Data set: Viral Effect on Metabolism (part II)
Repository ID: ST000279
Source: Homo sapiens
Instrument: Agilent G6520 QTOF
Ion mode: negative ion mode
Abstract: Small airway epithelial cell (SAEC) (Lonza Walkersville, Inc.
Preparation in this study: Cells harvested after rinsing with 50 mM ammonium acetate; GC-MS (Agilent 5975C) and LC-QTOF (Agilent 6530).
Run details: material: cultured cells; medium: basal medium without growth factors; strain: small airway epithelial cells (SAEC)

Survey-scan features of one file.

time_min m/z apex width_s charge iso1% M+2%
9.94 381.002 1.6e3 17 - - -
9.94 172.004 1.1e3 40 - - -
9.96 262.071 1.2e3 24 - - -
9.96 301.064 1.1e3 9 - - -
9.98 204.972 9.6e2 9 - - -
9.98 367.037 9.1e2 13 - - -
10.01 340.107 1.8e3 22 - - -
10.03 931.361 1.8e3 29 - - -
10.03 839.239 1.5e3 13 - - -
10.03 651.300 1.3e3 23 - - -
10.03 301.069 1.2e3 11 - - -
10.03 606.002 1.2e3 20 - - -
10.04 1169.457 2.1e3 25 - - -
10.04 236.076 1.4e3 21 - - -
10.04 527.154 9.4e2 14 - - -
10.06 235.182 1.3e3 5 - - -
10.08 650.302 2.4e3 29 - - -
10.08 434.188 1.4e3 33 - - -
10.08 371.091 9.4e2 7 - - -
10.09 580.175 2.7e3 31 - - -
10.09 683.147 1.3e3 10 - - -
10.09 688.366 1.2e3 24 - - -
10.11 456.194 1.2e3 39 - - -
10.11 112.985 1.1e3 65 - - -
10.13 322.084 1.6e3 20 - - -
10.13 861.235 1.5e3 30 - - -
10.13 1055.288 1.2e3 38 - - -
10.13 467.149 1.0e3 48 - - -
10.13 911.378 9.3e2 5 - - -
10.13 205.063 9.3e2 7 - - -
10.14 281.098 1.4e3 28 - - -
10.16 501.170 2.7e3 38 - - -
10.16 581.173 1.7e3 7 - - -
10.16 1170.456 1.3e3 28 - - -
10.16 694.270 1.1e3 28 - - -
10.18 241.091 2.3e3 61 - - -
10.18 235.178 1.6e3 7 - - -
10.18 581.167 1.6e3 35 - - -
10.18 417.069 1.2e3 42 - - -
10.18 901.171 1.1e3 36 - - -
